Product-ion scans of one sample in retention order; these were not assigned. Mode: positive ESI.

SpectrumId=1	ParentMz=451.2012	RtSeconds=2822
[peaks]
69.9675 (27)
315.2229 (30)
316.2303 (23)
377.2197 (23)
379.2538 (23)
381.2958 (100)
382.2924 (38)
385.1820 (20)
403.2777 (33)
403.3063 (20)
413.2645 (27)
437.2029 (32)
449.3586 (24)
449.3818 (31)
$$$$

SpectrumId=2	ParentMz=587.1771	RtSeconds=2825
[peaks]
70.0755 (39)
226.9516 (68)
315.2282 (100)
316.2239 (59)
338.2112 (34)
351.2281 (40)
380.2740 (38)
451.2051 (50)
452.1978 (54)
455.1821 (43)
477.1937 (63)
487.3668 (33)
516.2388 (60)
585.3949 (48)
$$$$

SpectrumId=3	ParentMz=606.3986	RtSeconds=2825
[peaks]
158.9632 (30)
226.9511 (39)
233.1539 (34)
322.2055 (30)
323.1913 (30)
362.9187 (43)
383.2247 (33)
463.2097 (33)
524.3142 (35)
587.0574 (36)
603.4242 (41)
603.4426 (44)
604.4682 (47)
606.3983 (100)
$$$$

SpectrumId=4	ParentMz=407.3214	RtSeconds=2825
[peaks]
106.1287 (35)
135.0130 (25)
148.9258 (33)
150.0294 (29)
170.9333 (30)
255.2093 (28)
272.9761 (26)
306.1839 (26)
325.1461 (23)
329.0227 (24)
349.2670 (24)
354.1296 (26)
405.2607 (30)
407.3188 (100)
$$$$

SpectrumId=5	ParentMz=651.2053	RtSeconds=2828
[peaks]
158.9627 (35)
164.9242 (42)
226.9574 (100)
242.9220 (33)
315.2297 (33)
362.9291 (28)
379.2566 (98)
382.3352 (25)
425.0201 (29)
514.8801 (36)
515.2270 (64)
516.2123 (37)
583.4086 (40)
649.4709 (44)
$$$$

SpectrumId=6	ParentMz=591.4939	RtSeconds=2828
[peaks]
158.9738 (72)
164.9264 (81)
199.9782 (55)
238.9439 (66)
259.9268 (64)
321.1332 (62)
430.9355 (60)
453.1941 (80)
468.3010 (56)
477.1941 (94)
545.1957 (76)
554.3619 (66)
589.2319 (56)
591.5022 (100)
$$$$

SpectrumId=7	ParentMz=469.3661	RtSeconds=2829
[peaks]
136.0621 (6)
188.1078 (8)
217.1292 (8)
226.9504 (7)
242.1572 (6)
256.1671 (7)
258.7450 (8)
265.9676 (8)
355.0818 (9)
393.2122 (7)
413.2107 (7)
458.2898 (7)
466.4220 (9)
469.3629 (100)
$$$$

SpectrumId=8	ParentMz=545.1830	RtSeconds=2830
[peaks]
113.8436 (14)
158.9647 (15)
164.9346 (27)
198.9736 (21)
220.9564 (16)
238.9671 (14)
270.9704 (18)
286.0778 (14)
477.2589 (14)
501.2003 (100)
501.2718 (19)
502.2257 (19)
543.3862 (36)
543.5158 (18)
$$$$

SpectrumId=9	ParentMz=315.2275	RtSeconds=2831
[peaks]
106.9644 (19)
131.0506 (15)
148.9238 (10)
149.0622 (19)
226.9151 (22)
295.0121 (22)
315.2265 (100)
$$$$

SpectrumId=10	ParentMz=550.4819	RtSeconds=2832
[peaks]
164.9234 (81)
247.2052 (43)
348.9521 (50)
367.1007 (50)
421.3505 (54)
450.1447 (45)
501.1999 (100)
502.2066 (66)
503.2161 (76)
532.0065 (49)
537.1786 (48)
548.0170 (47)
548.2999 (55)
550.4781 (47)
$$$$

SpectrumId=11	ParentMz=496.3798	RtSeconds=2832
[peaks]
64.9657 (16)
158.9642 (30)
217.1425 (16)
218.1567 (15)
226.9511 (100)
279.1184 (16)
294.9381 (24)
339.2661 (18)
362.9254 (20)
362.9310 (16)
396.2383 (15)
430.9147 (19)
455.2184 (19)
496.3780 (44)
$$$$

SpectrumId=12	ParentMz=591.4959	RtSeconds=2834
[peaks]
208.9419 (61)
236.2399 (48)
273.0388 (48)
327.2365 (46)
447.2208 (66)
454.2030 (51)
477.2061 (82)
519.4270 (49)
545.1827 (47)
546.1772 (47)
589.3589 (72)
589.4174 (80)
589.4872 (47)
591.4891 (100)
$$$$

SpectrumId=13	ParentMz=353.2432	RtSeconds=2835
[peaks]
134.1621 (6)
181.0329 (8)
286.0171 (5)
307.3618 (7)
313.2955 (5)
337.0720 (7)
348.0833 (4)
351.2016 (8)
351.2303 (9)
351.2840 (6)
353.2416 (100)
$$$$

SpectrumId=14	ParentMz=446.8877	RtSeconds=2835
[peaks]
150.9323 (18)
158.9585 (20)
174.0178 (19)
242.9278 (100)
286.8281 (23)
342.2722 (19)
379.2558 (71)
380.2539 (30)
381.2931 (37)
407.4305 (28)
425.3317 (20)
444.3242 (40)
445.0626 (20)
445.3166 (20)
$$$$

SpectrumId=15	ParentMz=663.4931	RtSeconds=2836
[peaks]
133.1025 (29)
226.9387 (27)
237.1059 (31)
337.2473 (29)
353.2358 (63)
430.9059 (29)
592.3412 (30)
595.5185 (29)
628.4113 (100)
628.9040 (32)
660.4565 (33)
660.6019 (31)
661.4839 (28)
663.4895 (82)
$$$$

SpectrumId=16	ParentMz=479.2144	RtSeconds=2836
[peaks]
106.0304 (26)
124.9345 (23)
142.9877 (20)
214.1474 (38)
215.1160 (22)
258.1851 (87)
259.1838 (49)
375.4637 (21)
436.2586 (21)
453.3344 (21)
461.2028 (42)
477.1837 (25)
477.3328 (22)
479.2110 (100)
$$$$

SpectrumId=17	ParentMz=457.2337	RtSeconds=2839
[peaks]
107.0813 (11)
109.1011 (11)
176.9941 (12)
189.0548 (11)
194.9996 (11)
337.2868 (13)
377.3077 (14)
402.3124 (12)
409.3304 (12)
437.2003 (40)
438.3211 (14)
454.3002 (12)
455.2130 (27)
457.2331 (100)
$$$$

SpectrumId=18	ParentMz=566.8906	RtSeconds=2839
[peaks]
134.9969 (26)
136.0548 (28)
142.9336 (48)
158.9636 (68)
206.9318 (31)
217.1990 (26)
220.9593 (26)
226.9507 (100)
239.8229 (26)
362.9257 (87)
430.9102 (48)
433.9111 (30)
455.3434 (34)
563.8574 (26)
$$$$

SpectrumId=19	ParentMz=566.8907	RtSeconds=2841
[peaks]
137.0632 (14)
158.9631 (44)
226.9496 (100)
288.2030 (15)
353.3442 (14)
362.9240 (34)
364.9364 (16)
425.4038 (17)
430.9200 (18)
471.3571 (15)
499.3532 (14)
523.3719 (16)
545.3049 (17)
564.4532 (15)
$$$$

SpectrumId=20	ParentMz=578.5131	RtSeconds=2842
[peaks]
164.9237 (24)
203.0659 (24)
275.7432 (21)
290.8799 (22)
303.2202 (21)
446.8932 (29)
469.3763 (45)
475.2448 (25)
511.3470 (23)
575.4067 (29)
575.4551 (22)
576.3464 (22)
576.5807 (24)
578.5088 (100)
$$$$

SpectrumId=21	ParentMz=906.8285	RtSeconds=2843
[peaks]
226.9468 (79)
242.9265 (58)
362.9195 (100)
430.9107 (41)
456.2270 (60)
489.2086 (52)
502.2288 (36)
515.2574 (42)
580.5244 (35)
634.8683 (40)
665.2120 (41)
702.8599 (43)
714.2405 (39)
777.5698 (36)
$$$$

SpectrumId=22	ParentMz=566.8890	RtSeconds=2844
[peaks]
158.9638 (100)
176.9862 (26)
226.9497 (93)
230.0764 (28)
294.9409 (27)
323.1450 (36)
362.9229 (79)
365.1725 (28)
430.9119 (38)
469.3705 (60)
470.3636 (40)
499.1404 (27)
563.3902 (57)
563.8622 (28)
$$$$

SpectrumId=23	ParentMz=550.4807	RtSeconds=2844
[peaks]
119.0876 (40)
220.9523 (58)
221.9635 (42)
238.9738 (61)
276.1591 (48)
283.0181 (46)
303.2926 (40)
462.2304 (100)
483.3180 (42)
501.2016 (47)
503.2893 (45)
547.3516 (47)
548.9332 (45)
550.4808 (80)
$$$$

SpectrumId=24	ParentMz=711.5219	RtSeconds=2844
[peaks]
164.0041 (28)
226.9515 (44)
308.9110 (27)
337.2271 (30)
353.2556 (28)
402.2949 (29)
430.9113 (30)
462.2219 (35)
624.8107 (29)
658.1170 (28)
708.4542 (52)
709.4828 (57)
709.5656 (35)
711.5131 (100)
$$$$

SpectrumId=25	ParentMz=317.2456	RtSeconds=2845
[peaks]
315.0897 (18)
315.2309 (33)
317.2467 (100)
$$$$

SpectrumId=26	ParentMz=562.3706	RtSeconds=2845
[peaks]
158.9733 (21)
171.0326 (21)
193.1177 (30)
226.9456 (33)
257.1800 (20)
321.2184 (27)
362.9256 (43)
461.2700 (20)
493.1119 (21)
502.3674 (24)
525.3268 (22)
559.5232 (27)
560.3734 (41)
562.3746 (100)
$$$$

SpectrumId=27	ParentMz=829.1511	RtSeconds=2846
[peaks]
121.1035 (34)
226.9528 (59)
353.2466 (100)
354.2458 (45)
379.2694 (39)
381.2921 (36)
382.3089 (53)
469.3621 (64)
470.3707 (46)
645.4863 (51)
693.1711 (48)
764.5565 (35)
825.5689 (36)
827.6157 (48)
$$$$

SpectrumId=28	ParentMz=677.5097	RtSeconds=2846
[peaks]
142.9522 (31)
380.2688 (30)
435.2803 (57)
538.3401 (29)
552.3307 (29)
590.4731 (28)
591.5523 (28)
610.4832 (28)
611.4661 (30)
616.4151 (31)
675.4680 (72)
675.5045 (50)
675.5152 (41)
677.5080 (100)
$$$$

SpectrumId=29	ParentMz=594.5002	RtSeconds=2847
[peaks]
226.9656 (41)
283.0117 (38)
477.1782 (56)
477.2080 (39)
530.2325 (36)
545.1946 (49)
562.3608 (52)
562.3928 (61)
562.8683 (49)
563.3710 (62)
591.4827 (68)
592.3616 (53)
592.8787 (100)
594.4921 (68)
$$$$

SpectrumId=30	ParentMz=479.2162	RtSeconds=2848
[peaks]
97.0420 (44)
124.9447 (87)
142.9477 (68)
147.0605 (38)
190.1139 (83)
198.9689 (38)
200.0418 (51)
259.1859 (39)
259.2462 (39)
438.3495 (40)
450.3325 (37)
461.2057 (100)
462.1823 (52)
477.3500 (66)
$$$$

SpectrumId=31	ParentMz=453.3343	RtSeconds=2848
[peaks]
108.0793 (79)
131.9985 (68)
187.0339 (67)
190.1386 (67)
199.9771 (80)
280.2644 (83)
280.9639 (65)
337.2664 (100)
370.1685 (67)
387.1577 (64)
425.1366 (67)
437.2094 (74)
451.3390 (83)
453.3301 (94)
$$$$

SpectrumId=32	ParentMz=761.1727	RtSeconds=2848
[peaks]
146.9839 (28)
175.1494 (36)
184.0675 (37)
205.0905 (24)
353.2450 (100)
378.9037 (25)
489.2132 (38)
628.4279 (25)
693.1605 (35)
693.5509 (27)
694.4594 (28)
757.5815 (31)
758.5410 (64)
759.5674 (27)
$$$$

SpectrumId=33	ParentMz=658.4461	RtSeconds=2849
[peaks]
158.9729 (44)
164.0099 (58)
183.1761 (74)
353.2451 (100)
385.2139 (44)
453.3461 (50)
496.5304 (50)
591.4892 (78)
592.5002 (52)
628.3930 (57)
655.4835 (63)
655.9289 (45)
656.3714 (55)
656.4591 (62)
$$$$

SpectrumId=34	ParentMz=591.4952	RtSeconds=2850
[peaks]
112.0009 (46)
164.9298 (60)
220.9515 (49)
265.2734 (57)
331.3824 (51)
396.1583 (46)
478.2009 (57)
505.2228 (49)
588.5373 (82)
588.6921 (55)
589.3878 (53)
589.4193 (63)
589.4511 (59)
591.5016 (100)
$$$$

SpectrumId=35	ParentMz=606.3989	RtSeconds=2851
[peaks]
142.9348 (26)
206.9374 (38)
242.9219 (26)
371.1615 (21)
426.1762 (22)
469.3621 (28)
470.3532 (27)
561.1655 (29)
565.3893 (21)
570.3314 (25)
603.4050 (25)
604.4259 (26)
604.4604 (28)
606.3986 (100)
$$$$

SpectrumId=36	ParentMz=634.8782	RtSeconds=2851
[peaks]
70.0673 (42)
142.9366 (38)
158.9678 (100)
211.8465 (38)
214.1391 (47)
226.9491 (91)
238.9681 (38)
362.9207 (64)
430.9039 (60)
430.9248 (52)
461.2014 (46)
496.4424 (59)
498.8956 (38)
631.4451 (56)
$$$$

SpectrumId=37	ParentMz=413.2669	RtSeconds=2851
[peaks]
95.0877 (44)
131.0777 (34)
140.9598 (55)
151.0759 (43)
194.9568 (47)
232.9054 (36)
242.2374 (36)
249.2570 (41)
348.9928 (38)
371.1414 (36)
371.1730 (65)
371.2052 (47)
411.3624 (84)
413.2653 (100)
$$$$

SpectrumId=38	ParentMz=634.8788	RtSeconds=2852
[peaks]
90.9778 (33)
158.9692 (81)
164.9147 (51)
165.1650 (27)
184.0660 (28)
226.9516 (44)
362.9265 (100)
430.9105 (98)
495.4328 (67)
538.7140 (30)
599.3060 (32)
619.4947 (33)
629.6321 (29)
631.5161 (34)
$$$$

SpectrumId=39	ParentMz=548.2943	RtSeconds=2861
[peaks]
136.9307 (63)
178.9519 (45)
214.9747 (47)
308.9705 (44)
341.2999 (53)
382.6569 (56)
461.2644 (56)
466.3952 (54)
479.9549 (46)
493.9767 (56)
507.7916 (44)
528.4981 (47)
537.4772 (90)
548.2942 (100)
$$$$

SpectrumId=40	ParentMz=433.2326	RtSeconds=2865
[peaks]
95.0797 (30)
98.9852 (46)
165.1723 (30)
232.9231 (34)
263.2347 (65)
301.8777 (29)
337.2673 (34)
350.8741 (39)
351.3473 (31)
361.2881 (29)
387.0331 (34)
388.6622 (30)
413.0113 (30)
433.2318 (100)
$$$$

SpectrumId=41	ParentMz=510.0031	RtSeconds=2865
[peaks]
163.1521 (48)
203.1874 (53)
410.0547 (52)
413.2152 (49)
444.0953 (65)
449.6501 (65)
456.6894 (58)
464.2555 (59)
465.1290 (57)
472.9926 (54)
490.2744 (51)
493.7086 (54)
494.2920 (58)
507.2657 (100)
$$$$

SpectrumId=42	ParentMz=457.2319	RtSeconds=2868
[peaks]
97.0971 (21)
189.1641 (20)
197.9972 (20)
226.0823 (21)
229.9647 (21)
234.8969 (23)
243.9421 (19)
258.1656 (21)
259.9868 (20)
380.2488 (22)
388.8623 (23)
404.6889 (21)
409.1814 (21)
457.2340 (100)
$$$$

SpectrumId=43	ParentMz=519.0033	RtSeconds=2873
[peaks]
136.9377 (48)
142.9385 (56)
173.1400 (57)
381.1688 (50)
447.0738 (53)
452.7128 (47)
480.4889 (82)
483.1274 (48)
485.8761 (51)
489.4918 (55)
490.6697 (56)
498.4945 (100)
499.1097 (50)
516.5096 (50)
$$$$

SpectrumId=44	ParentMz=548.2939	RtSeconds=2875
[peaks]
117.9619 (41)
342.9195 (44)
383.8948 (38)
438.4212 (47)
444.6761 (44)
454.8176 (38)
460.8593 (40)
500.3095 (42)
506.4751 (38)
510.4881 (43)
527.1902 (66)
528.0411 (40)
542.2822 (38)
548.2922 (100)
$$$$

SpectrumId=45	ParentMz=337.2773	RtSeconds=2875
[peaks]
161.1317 (43)
193.0041 (45)
206.8718 (41)
230.9459 (50)
243.0548 (50)
248.9147 (46)
258.8960 (41)
276.9037 (44)
276.9428 (47)
290.8987 (54)
294.9205 (100)
295.8897 (43)
296.9578 (51)
314.9279 (42)
$$$$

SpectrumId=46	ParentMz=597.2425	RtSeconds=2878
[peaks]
111.0454 (40)
150.9955 (46)
185.1220 (43)
327.2290 (41)
411.0822 (40)
426.9721 (42)
446.5311 (43)
449.0684 (41)
493.2845 (43)
526.7347 (56)
557.2461 (100)
573.2927 (41)
587.3575 (50)
595.3096 (52)
$$$$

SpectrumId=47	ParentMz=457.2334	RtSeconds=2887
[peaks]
107.0876 (85)
183.1095 (72)
192.9588 (76)
229.0824 (85)
256.9725 (82)
331.1257 (76)
353.7860 (100)
374.9326 (72)
414.9743 (100)
420.1630 (78)
421.8414 (74)
437.2897 (78)
438.2758 (69)
438.7421 (74)
$$$$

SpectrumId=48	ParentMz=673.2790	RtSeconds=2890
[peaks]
173.1583 (35)
276.1825 (30)
511.2726 (35)
565.2605 (48)
583.2591 (46)
609.2412 (36)
610.2377 (45)
611.2567 (43)
627.2454 (43)
650.2675 (100)
651.1781 (30)
652.2924 (35)
668.2814 (56)
670.2889 (33)
$$$$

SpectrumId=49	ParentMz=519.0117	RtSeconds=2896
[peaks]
157.0935 (27)
175.9323 (26)
394.0437 (29)
403.1465 (32)
407.3134 (28)
411.8608 (33)
433.2901 (29)
440.0756 (32)
480.4765 (46)
481.3018 (28)
498.4909 (100)
507.4894 (40)
507.7198 (30)
508.7732 (32)
$$$$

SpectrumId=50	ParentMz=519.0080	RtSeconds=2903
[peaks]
142.0169 (52)
241.1582 (55)
266.0559 (56)
428.2223 (49)
437.3476 (48)
439.1542 (48)
445.0912 (48)
476.2635 (54)
497.0414 (49)
498.4904 (100)
503.9185 (55)
507.4969 (98)
508.0008 (66)
509.9991 (49)
$$$$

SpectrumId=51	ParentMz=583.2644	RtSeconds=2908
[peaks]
300.9045 (100)
426.0156 (79)
438.5128 (89)
462.0980 (93)
472.2839 (79)
489.1994 (95)
495.0441 (90)
502.5046 (82)
502.8167 (89)
521.7952 (89)
537.1915 (82)
543.2458 (93)
546.4019 (87)
564.7551 (84)
$$$$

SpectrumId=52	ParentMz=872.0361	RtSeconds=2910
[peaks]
213.1652 (40)
331.1220 (51)
367.1861 (100)
616.4493 (46)
658.5052 (42)
737.8732 (46)
764.0936 (40)
769.2249 (42)
777.6359 (47)
794.1470 (55)
827.5921 (62)
850.9970 (41)
852.0182 (44)
870.3407 (41)
$$$$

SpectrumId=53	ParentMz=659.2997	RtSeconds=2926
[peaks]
100.1081 (41)
436.3292 (42)
522.0266 (46)
564.7690 (41)
566.2349 (40)
566.8123 (40)
574.7266 (43)
582.0528 (40)
613.2786 (93)
618.1779 (43)
625.4518 (43)
636.2781 (100)
636.2908 (65)
637.2668 (46)
$$$$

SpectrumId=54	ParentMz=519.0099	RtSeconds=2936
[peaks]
339.0932 (31)
347.9491 (32)
379.8031 (30)
406.8720 (41)
418.7982 (30)
420.8761 (32)
423.0410 (36)
461.2775 (34)
489.4908 (57)
498.4930 (85)
498.5951 (31)
499.0036 (36)
507.4944 (100)
511.5217 (30)
$$$$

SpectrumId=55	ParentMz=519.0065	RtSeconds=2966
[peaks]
150.9762 (17)
329.9833 (17)
380.0865 (22)
425.3513 (18)
444.5087 (21)
447.7931 (18)
472.0942 (22)
480.4736 (49)
488.3996 (18)
489.4904 (29)
498.4908 (69)
498.9876 (42)
507.5009 (100)
508.0001 (36)
$$$$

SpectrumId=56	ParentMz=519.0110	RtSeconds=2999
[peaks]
164.9144 (24)
208.8383 (26)
343.8000 (30)
413.8080 (33)
435.4325 (38)
451.4988 (34)
465.1248 (38)
498.4895 (32)
498.5273 (26)
498.9927 (34)
501.8093 (24)
507.5027 (100)
507.9885 (31)
516.9913 (34)
$$$$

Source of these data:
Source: Mus musculus
Instrument: maXis
Material: feces
Data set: Autism MIA mouse model 20140808
